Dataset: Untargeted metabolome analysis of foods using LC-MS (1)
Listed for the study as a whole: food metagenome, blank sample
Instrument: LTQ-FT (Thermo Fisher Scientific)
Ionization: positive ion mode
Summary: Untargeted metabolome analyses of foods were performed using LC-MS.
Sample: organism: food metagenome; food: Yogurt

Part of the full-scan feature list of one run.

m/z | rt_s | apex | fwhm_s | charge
1053.693 | 2763 | 7.4e4 | 18 | -
1071.023 | 2763 | 7.4e4 | 17 | -
1386.907 | 2765 | 2.2e5 | 16 | -
1387.108 | 2765 | 2.0e5 | 12 | -
1022.964 | 2765 | 2.0e5 | 9 | -
1001.171 | 2765 | 1.9e5 | 22 | -
1100.790 | 2765 | 1.7e5 | 20 | -
1387.308 | 2765 | 1.7e5 | 10 | -
917.491 | 2765 | 1.5e5 | 9 | 2
725.586 | 2765 | 1.1e5 | 9 | -
917.740 | 2765 | 1.1e5 | 18 | -
1023.538 | 2765 | 1.1e5 | 24 | 2
1432.415 | 2765 | 9.5e4 | 15 | -
995.404 | 2765 | 8.6e4 | 9 | -
1100.586 | 2765 | 8.6e4 | 29 | 1
1375.612 | 2765 | 8.6e4 | 24 | 2
995.260 | 2765 | 8.4e4 | 9 | -
1161.139 | 2765 | 7.8e4 | 16 | -
771.922 | 2765 | 6.5e4 | 16 | 2
1100.887 | 2767 | 2.4e5 | 22 | -
1375.988 | 2767 | 2.0e5 | 31 | -
927.999 | 2767 | 1.8e5 | 17 | -
1000.990 | 2767 | 1.7e5 | 39 | -
1223.321 | 2767 | 1.6e5 | 25 | 3
1100.687 | 2767 | 1.3e5 | 12 | 2
1376.362 | 2767 | 1.2e5 | 22 | -
917.825 | 2767 | 1.2e5 | 29 | -
1386.301 | 2767 | 9.9e4 | 15 | -
804.416 | 2767 | 9.0e4 | 19 | -
1023.676 | 2767 | 7.2e4 | 16 | -
1155.617 | 2767 | 6.3e4 | 15 | -
1375.864 | 2769 | 2.1e5 | 22 | -
929.001 | 2769 | 2.1e5 | 21 | -
1001.081 | 2769 | 1.6e5 | 23 | -
1376.489 | 2769 | 1.1e5 | 25 | -
1001.355 | 2769 | 7.7e4 | 27 | -
725.385 | 2769 | 7.3e4 | 22 | -
1112.587 | 2769 | 7.2e4 | 12 | -
899.739 | 2769 | 6.8e4 | 25 | 2
683.031 | 2769 | 6.2e4 | 12 | -
1101.290 | 2770 | 1.9e5 | 20 | -
1000.714 | 2770 | 1.1e5 | 26 | -
1282.945 | 2770 | 8.4e4 | 8 | -
1222.758 | 2772 | 6.2e4 | 15 | -
1048.378 | 2773 | 1.4e5 | 14 | 1
1108.920 | 2773 | 7.7e4 | 12 | -
943.252 | 2775 | 2.9e5 | 12 | -
985.529 | 2775 | 1.8e5 | 27 | -
1048.580 | 2775 | 1.7e5 | 14 | -
942.750 | 2775 | 1.2e5 | 10 | 1
1107.259 | 2775 | 1.1e5 | 22 | -
985.278 | 2775 | 1.0e5 | 27 | -
1422.757 | 2775 | 9.7e4 | 14 | -
1108.474 | 2775 | 7.7e4 | 29 | -
1246.788 | 2775 | 7.2e4 | 27 | -
1000.775 | 2777 | 2.3e5 | 14 | -
1048.980 | 2777 | 2.1e5 | 12 | -
1048.781 | 2777 | 1.6e5 | 19 | -
1066.293 | 2777 | 9.5e4 | 15 | -
1302.466 | 2777 | 7.4e4 | 19 | -
1087.221 | 2777 | 6.8e4 | 8 | -
943.001 | 2779 | 3.1e5 | 15 | 2
1245.041 | 2779 | 2.9e5 | 12 | -
1055.012 | 2779 | 2.8e5 | 12 | -
1244.914 | 2779 | 2.6e5 | 22 | 2
1106.589 | 2779 | 2.5e5 | 15 | 3
1000.524 | 2779 | 1.6e5 | 20 | 2
1066.201 | 2779 | 1.4e5 | 19 | -
1106.475 | 2779 | 1.4e5 | 26 | 3
622.874 | 2779 | 1.3e5 | 10 | -
996.129 | 2779 | 1.2e5 | 17 | -
1066.110 | 2779 | 1.2e5 | 22 | -
1244.534 | 2779 | 1.1e5 | 5 | -
996.529 | 2779 | 9.9e4 | 19 | -
1037.552 | 2779 | 9.5e4 | 12 | -
1066.021 | 2779 | 8.3e4 | 29 | -
1086.813 | 2779 | 7.0e4 | 10 | -
977.270 | 2779 | 6.9e4 | 15 | -
1245.166 | 2780 | 2.7e5 | 21 | -
1088.805 | 2780 | 2.1e5 | 12 | -
1055.300 | 2780 | 2.1e5 | 12 | -
1054.728 | 2780 | 1.8e5 | 12 | -
1230.516 | 2780 | 1.7e5 | 12 | -
1153.949 | 2780 | 1.7e5 | 31 | -
1088.606 | 2780 | 1.6e5 | 10 | -
1038.656 | 2780 | 1.5e5 | 17 | -
977.187 | 2780 | 1.4e5 | 19 | -
1295.710 | 2780 | 1.3e5 | 16 | -
1422.903 | 2780 | 1.2e5 | 14 | -
1001.280 | 2780 | 1.2e5 | 14 | -
1108.592 | 2780 | 1.2e5 | 5 | -
1055.441 | 2780 | 1.1e5 | 10 | -
1036.766 | 2780 | 1.0e5 | 9 | -
1231.017 | 2780 | 1.0e5 | 14 | -
923.260 | 2780 | 9.1e4 | 10 | -
1087.020 | 2780 | 8.3e4 | 7 | -
1106.364 | 2780 | 8.3e4 | 14 | 3
1054.583 | 2780 | 7.7e4 | 9 | 1
1005.963 | 2780 | 7.7e4 | 9 | -
1020.556 | 2780 | 6.6e4 | 14 | -
996.432 | 2782 | 2.2e5 | 12 | -
690.477 | 2782 | 2.0e5 | 9 | -
613.760 | 2782 | 1.9e5 | 9 | -
1297.820 | 2782 | 1.8e5 | 17 | 2
1038.756 | 2782 | 1.7e5 | 16 | -
987.565 | 2782 | 1.7e5 | 17 | -
1089.005 | 2782 | 1.5e5 | 16 | -
829.121 | 2782 | 1.3e5 | 12 | -
552.386 | 2782 | 1.3e5 | 9 | -
1295.458 | 2782 | 1.3e5 | 17 | 2
986.031 | 2782 | 1.1e5 | 21 | -
394.565 | 2782 | 1.0e5 | 14 | -
424.917 | 2782 | 9.5e4 | 12 | -
1036.965 | 2782 | 8.0e4 | 10 | -
1018.285 | 2782 | 7.5e4 | 24 | -
984.001 | 2784 | 2.8e5 | 12 | 2
1055.156 | 2784 | 2.5e5 | 12 | -
1230.678 | 2784 | 2.3e5 | 10 | -
822.804 | 2784 | 2.2e5 | 10 | -
996.229 | 2784 | 2.2e5 | 21 | -
1154.060 | 2784 | 2.2e5 | 21 | -
987.162 | 2784 | 2.2e5 | 12 | -
1244.791 | 2784 | 2.0e5 | 17 | 2
1229.365 | 2784 | 2.0e5 | 14 | -
996.331 | 2784 | 1.9e5 | 19 | -
984.201 | 2784 | 1.9e5 | 12 | 2
1038.555 | 2784 | 1.6e5 | 17 | -
994.945 | 2784 | 1.6e5 | 10 | -
822.971 | 2784 | 1.5e5 | 14 | -
823.138 | 2784 | 1.4e5 | 16 | -
789.125 | 2784 | 1.2e5 | 16 | -
994.541 | 2784 | 1.2e5 | 19 | -
1088.407 | 2784 | 1.2e5 | 10 | -
552.401 | 2784 | 1.1e5 | 12 | -
424.927 | 2784 | 1.1e5 | 12 | -
995.931 | 2784 | 1.0e5 | 20 | -
977.352 | 2784 | 8.7e4 | 19 | -
1422.476 | 2784 | 8.0e4 | 14 | -
1054.870 | 2786 | 2.7e5 | 16 | -
690.501 | 2786 | 2.5e5 | 21 | -
1298.195 | 2786 | 2.5e5 | 24 | -
820.632 | 2786 | 2.4e5 | 10 | -
613.782 | 2786 | 2.4e5 | 19 | -
960.503 | 2786 | 2.4e5 | 9 | -
789.140 | 2786 | 1.9e5 | 16 | -
1297.945 | 2786 | 1.8e5 | 14 | 2
1154.172 | 2786 | 1.8e5 | 24 | -
1038.854 | 2786 | 1.8e5 | 19 | -
1302.913 | 2786 | 1.6e5 | 17 | -
1244.662 | 2786 | 1.6e5 | 24 | -
828.954 | 2786 | 1.5e5 | 9 | -
977.438 | 2786 | 1.4e5 | 12 | -
966.154 | 2786 | 1.4e5 | 19 | -
1229.839 | 2786 | 1.4e5 | 9 | 1
1154.287 | 2786 | 1.4e5 | 12 | -
994.743 | 2786 | 1.4e5 | 14 | -
905.665 | 2786 | 1.2e5 | 17 | -
987.762 | 2786 | 1.1e5 | 14 | -
481.776 | 2786 | 9.2e4 | 37 | -
1230.117 | 2786 | 9.2e4 | 9 | -
966.355 | 2787 | 3.2e5 | 12 | -
1298.071 | 2787 | 2.2e5 | 17 | -
966.755 | 2787 | 1.8e5 | 10 | -
1302.806 | 2787 | 1.6e5 | 12 | -
976.017 | 2787 | 1.5e5 | 10 | -
987.362 | 2787 | 1.5e5 | 14 | -
1229.113 | 2787 | 1.4e5 | 10 | 2
1229.790 | 2787 | 1.2e5 | 7 | -
1229.869 | 2787 | 1.2e5 | 12 | -
1298.699 | 2787 | 1.2e5 | 16 | -
1038.961 | 2787 | 1.1e5 | 14 | -
1226.979 | 2787 | 1.1e5 | 24 | -
984.402 | 2787 | 1.1e5 | 10 | -
702.972 | 2787 | 9.1e4 | 7 | -
1172.528 | 2787 | 8.9e4 | 19 | -
991.550 | 2787 | 8.8e4 | 9 | -
1463.790 | 2787 | 8.5e4 | 7 | -
518.088 | 2787 | 8.4e4 | 34 | -
519.584 | 2787 | 7.9e4 | 24 | -
359.731 | 2787 | 7.6e4 | 26 | -
923.138 | 2787 | 7.3e4 | 14 | -
518.461 | 2787 | 7.1e4 | 22 | -
845.072 | 2787 | 6.2e4 | 10 | -
984.063 | 2789 | 2.8e5 | 16 | -
690.516 | 2789 | 2.8e5 | 19 | -
966.954 | 2789 | 2.4e5 | 7 | -
510.280 | 2789 | 2.4e5 | 44 | -
976.103 | 2789 | 2.3e5 | 10 | -
1170.824 | 2789 | 2.2e5 | 29 | -
975.854 | 2789 | 2.1e5 | 20 | -
819.631 | 2789 | 1.5e5 | 14 | -
987.966 | 2789 | 1.0e5 | 14 | -
516.972 | 2789 | 1.0e5 | 31 | -
1172.318 | 2789 | 8.7e4 | 14 | 2
1154.508 | 2789 | 8.7e4 | 16 | -
840.139 | 2789 | 8.0e4 | 19 | -
611.603 | 2789 | 7.9e4 | 23 | -
940.321 | 2791 | 2.1e5 | 16 | -
1171.023 | 2791 | 1.7e5 | 37 | 2
1065.933 | 2791 | 1.4e5 | 17 | -
394.580 | 2791 | 1.3e5 | 26 | -
1125.865 | 2791 | 1.3e5 | 32 | -
1171.426 | 2791 | 1.2e5 | 25 | -
976.355 | 2791 | 1.2e5 | 23 | -
1175.848 | 2791 | 1.0e5 | 7 | -
940.847 | 2791 | 9.7e4 | 9 | -
751.768 | 2791 | 8.7e4 | 35 | -
1129.398 | 2791 | 8.7e4 | 23 | -
1136.755 | 2791 | 8.2e4 | 14 | -
1301.141 | 2792 | 3.2e5 | 21 | -
1301.030 | 2792 | 3.2e5 | 19 | -
1301.365 | 2792 | 2.4e5 | 14 | -
940.490 | 2792 | 2.2e5 | 12 | -
975.938 | 2792 | 1.9e5 | 30 | -
961.003 | 2792 | 1.8e5 | 21 | -
1257.971 | 2792 | 1.7e5 | 10 | -
1065.115 | 2792 | 1.6e5 | 20 | -
1302.697 | 2792 | 1.5e5 | 19 | -
975.683 | 2792 | 1.5e5 | 22 | -
1300.584 | 2792 | 1.5e5 | 17 | 3
1257.725 | 2792 | 1.4e5 | 10 | -
1032.975 | 2792 | 1.4e5 | 22 | -
1301.696 | 2792 | 1.2e5 | 9 | -
539.591 | 2792 | 9.9e4 | 23 | -
1226.957 | 2792 | 9.1e4 | 12 | -
1258.221 | 2792 | 9.1e4 | 10 | -
1023.629 | 2792 | 8.9e4 | 7 | -
359.734 | 2792 | 7.2e4 | 19 | -
562.509 | 2792 | 7.0e4 | 19 | -
940.893 | 2794 | 3.2e5 | 12 | -
964.820 | 2794 | 3.1e5 | 34 | -
1300.806 | 2794 | 2.8e5 | 22 | -
852.985 | 2794 | 2.6e5 | 14 | -
1064.476 | 2794 | 2.2e5 | 20 | -
855.990 | 2794 | 1.9e5 | 10 | 2
784.787 | 2794 | 1.9e5 | 9 | -
1298.572 | 2794 | 1.6e5 | 19 | -
1276.367 | 2794 | 1.5e5 | 15 | -
941.294 | 2794 | 1.3e5 | 16 | -
1023.323 | 2794 | 1.3e5 | 10 | 2
1064.293 | 2794 | 1.2e5 | 35 | -
1170.624 | 2794 | 1.2e5 | 24 | -
783.783 | 2794 | 1.2e5 | 16 | -
1053.839 | 2794 | 1.2e5 | 17 | -
1024.228 | 2794 | 1.2e5 | 9 | 2
1094.450 | 2794 | 1.2e5 | 20 | -
394.589 | 2794 | 1.1e5 | 9 | -
1017.492 | 2794 | 1.1e5 | 37 | -
1373.236 | 2794 | 9.1e4 | 20 | -
1066.479 | 2794 | 8.6e4 | 21 | -
518.711 | 2794 | 7.6e4 | 17 | -
539.597 | 2794 | 7.2e4 | 22 | -
1064.658 | 2796 | 3.0e5 | 23 | -
1051.122 | 2796 | 2.3e5 | 15 | -
1027.189 | 2796 | 1.9e5 | 12 | -
1170.724 | 2796 | 1.9e5 | 17 | -
856.157 | 2796 | 1.7e5 | 17 | 3
1065.020 | 2796 | 1.5e5 | 25 | -
1226.812 | 2796 | 1.4e5 | 25 | 3
1066.383 | 2796 | 1.4e5 | 26 | -
1276.037 | 2796 | 1.4e5 | 15 | -
1279.387 | 2796 | 1.3e5 | 9 | -
1037.961 | 2796 | 1.3e5 | 15 | -
1171.326 | 2796 | 1.2e5 | 35 | -
767.423 | 2796 | 1.2e5 | 17 | -
1151.637 | 2796 | 1.2e5 | 17 | -
923.534 | 2796 | 1.1e5 | 12 | -
1316.727 | 2796 | 1.1e5 | 9 | -
1054.122 | 2796 | 1.1e5 | 17 | -
518.960 | 2796 | 9.7e4 | 36 | -
987.543 | 2796 | 9.1e4 | 13 | -
1034.766 | 2796 | 8.9e4 | 10 | -
750.984 | 2796 | 8.6e4 | 24 | -
269.800 | 2796 | 6.6e4 | 27 | -
1094.173 | 2798 | 2.9e5 | 17 | -
1094.315 | 2798 | 2.4e5 | 10 | -
1093.885 | 2798 | 2.4e5 | 12 | -
1128.766 | 2798 | 2.3e5 | 13 | -
1064.841 | 2798 | 1.9e5 | 29 | -
1226.647 | 2798 | 1.7e5 | 19 | 2
920.108 | 2798 | 1.7e5 | 20 | 2
920.358 | 2798 | 1.6e5 | 17 | -
920.234 | 2798 | 1.5e5 | 14 | -
1093.741 | 2798 | 1.4e5 | 22 | -
960.753 | 2798 | 1.4e5 | 25 | -
856.324 | 2798 | 1.4e5 | 17 | -
1276.203 | 2798 | 1.1e5 | 14 | -
917.496 | 2798 | 1.1e5 | 17 | 2
890.732 | 2798 | 1.1e5 | 16 | -
1372.982 | 2798 | 1.1e5 | 35 | -
1261.681 | 2798 | 1.1e5 | 12 | -
768.092 | 2798 | 9.3e4 | 13 | -
1079.992 | 2798 | 8.6e4 | 12 | -
888.958 | 2799 | 3.1e5 | 15 | -
1094.024 | 2799 | 2.7e5 | 15 | -
1064.924 | 2799 | 2.7e5 | 15 | -
1184.968 | 2799 | 2.7e5 | 17 | 3
1128.622 | 2799 | 2.5e5 | 10 | -
1128.908 | 2799 | 2.0e5 | 17 | -
1001.144 | 2799 | 1.6e5 | 12 | -
1032.831 | 2799 | 1.6e5 | 12 | -
1226.478 | 2799 | 1.4e5 | 18 | -
1301.472 | 2799 | 1.3e5 | 12 | -
1150.635 | 2799 | 1.2e5 | 15 | 2
818.096 | 2799 | 1.2e5 | 14 | -
1098.385 | 2799 | 1.1e5 | 35 | -
1098.688 | 2799 | 1.1e5 | 26 | -
889.396 | 2799 | 1.0e5 | 7 | -
711.783 | 2799 | 1.0e5 | 18 | -
1279.894 | 2799 | 8.4e4 | 12 | -
889.146 | 2799 | 8.3e4 | 8 | -
1080.275 | 2799 | 7.8e4 | 10 | -
1220.643 | 2799 | 6.7e4 | 21 | -
1452.752 | 2801 | 2.7e5 | 10 | 1
1170.926 | 2801 | 2.4e5 | 24 | -
1171.225 | 2801 | 2.4e5 | 24 | -
1000.944 | 2801 | 2.4e5 | 12 | -
1052.125 | 2801 | 2.1e5 | 12 | -
1128.478 | 2801 | 2.1e5 | 12 | -
1452.552 | 2801 | 2.0e5 | 8 | -
1453.354 | 2801 | 2.0e5 | 13 | -
1128.188 | 2801 | 1.9e5 | 13 | -
1463.409 | 2801 | 1.8e5 | 14 | -
1128.335 | 2801 | 1.8e5 | 18 | -
1250.430 | 2801 | 1.5e5 | 8 | -
1316.560 | 2801 | 1.4e5 | 10 | -
767.758 | 2801 | 1.4e5 | 17 | -
1032.688 | 2801 | 1.2e5 | 22 | -
920.484 | 2801 | 1.2e5 | 17 | -
1241.679 | 2801 | 1.0e5 | 8 | -
711.984 | 2801 | 1.0e5 | 12 | -
1129.047 | 2801 | 1.0e5 | 13 | -
1210.626 | 2801 | 8.5e4 | 13 | 2
1037.817 | 2801 | 8.3e4 | 10 | -
945.759 | 2803 | 3.1e5 | 20 | -
1453.152 | 2803 | 3.1e5 | 12 | -
1452.951 | 2803 | 2.5e5 | 12 | -
1251.431 | 2803 | 2.2e5 | 13 | -
1038.106 | 2803 | 1.5e5 | 12 | -
1001.346 | 2803 | 1.4e5 | 12 | -
1186.632 | 2803 | 1.2e5 | 13 | -
1210.792 | 2803 | 1.1e5 | 10 | 2
1261.346 | 2803 | 8.4e4 | 18 | -
917.248 | 2803 | 6.5e4 | 8 | 2
1250.682 | 2804 | 2.2e5 | 13 | 2
889.185 | 2804 | 1.9e5 | 17 | 2
1463.657 | 2804 | 1.3e5 | 25 | -
1001.544 | 2804 | 1.3e5 | 12 | -
418.233 | 2804 | 1.2e5 | 13 | -
1463.776 | 2804 | 1.1e5 | 14 | -
1098.990 | 2804 | 7.6e4 | 23 | -
1064.747 | 2806 | 2.6e5 | 30 | -
961.503 | 2806 | 1.4e5 | 19 | -
1098.586 | 2806 | 1.2e5 | 45 | -
975.769 | 2806 | 1.2e5 | 15 | -
1463.531 | 2806 | 1.1e5 | 35 | -
1372.733 | 2806 | 1.0e5 | 8 | -
1282.811 | 2806 | 1.0e5 | 16 | -
841.939 | 2806 | 8.4e4 | 14 | -
1003.288 | 2808 | 3.1e5 | 19 | 2
1097.086 | 2808 | 2.3e5 | 25 | -
693.413 | 2808 | 2.3e5 | 14 | 2
1219.099 | 2808 | 2.1e5 | 26 | -
997.535 | 2808 | 1.8e5 | 19 | -
1097.286 | 2808 | 1.4e5 | 31 | -
976.186 | 2808 | 1.2e5 | 30 | -
1098.786 | 2808 | 1.1e5 | 21 | -
987.680 | 2808 | 8.5e4 | 14 | -
1187.304 | 2808 | 8.4e4 | 16 | -
1370.984 | 2809 | 3.2e5 | 19 | -
1218.651 | 2809 | 2.9e5 | 16 | -
1218.541 | 2809 | 2.7e5 | 21 | -
1121.751 | 2809 | 2.5e5 | 16 | 3
1370.737 | 2809 | 2.3e5 | 9 | 2
962.074 | 2809 | 2.2e5 | 13 | -
997.442 | 2809 | 1.9e5 | 21 | -
1371.479 | 2809 | 1.9e5 | 9 | -
1219.320 | 2809 | 1.8e5 | 6 | -
961.931 | 2809 | 1.8e5 | 18 | -
961.644 | 2809 | 1.6e5 | 16 | -
1121.582 | 2809 | 1.6e5 | 16 | 3
1047.001 | 2809 | 1.6e5 | 9 | -
1370.607 | 2809 | 1.5e5 | 18 | 2
962.359 | 2809 | 1.4e5 | 13 | -
997.353 | 2809 | 1.4e5 | 19 | -
1336.264 | 2809 | 9.5e4 | 6 | -
1144.772 | 2809 | 8.9e4 | 11 | -
1396.807 | 2809 | 8.6e4 | 8 | 2
1117.848 | 2809 | 6.6e4 | 9 | -
1046.397 | 2811 | 3.3e5 | 13 | -
1370.859 | 2811 | 3.1e5 | 19 | -
1096.988 | 2811 | 2.6e5 | 21 | -
1046.799 | 2811 | 2.3e5 | 16 | -
1096.887 | 2811 | 2.2e5 | 14 | -
961.788 | 2811 | 2.1e5 | 19 | -
1046.197 | 2811 | 2.0e5 | 9 | 1
1371.361 | 2811 | 1.9e5 | 23 | -
914.407 | 2811 | 1.8e5 | 8 | -
997.170 | 2811 | 1.7e5 | 16 | -
1335.466 | 2811 | 1.6e5 | 11 | -
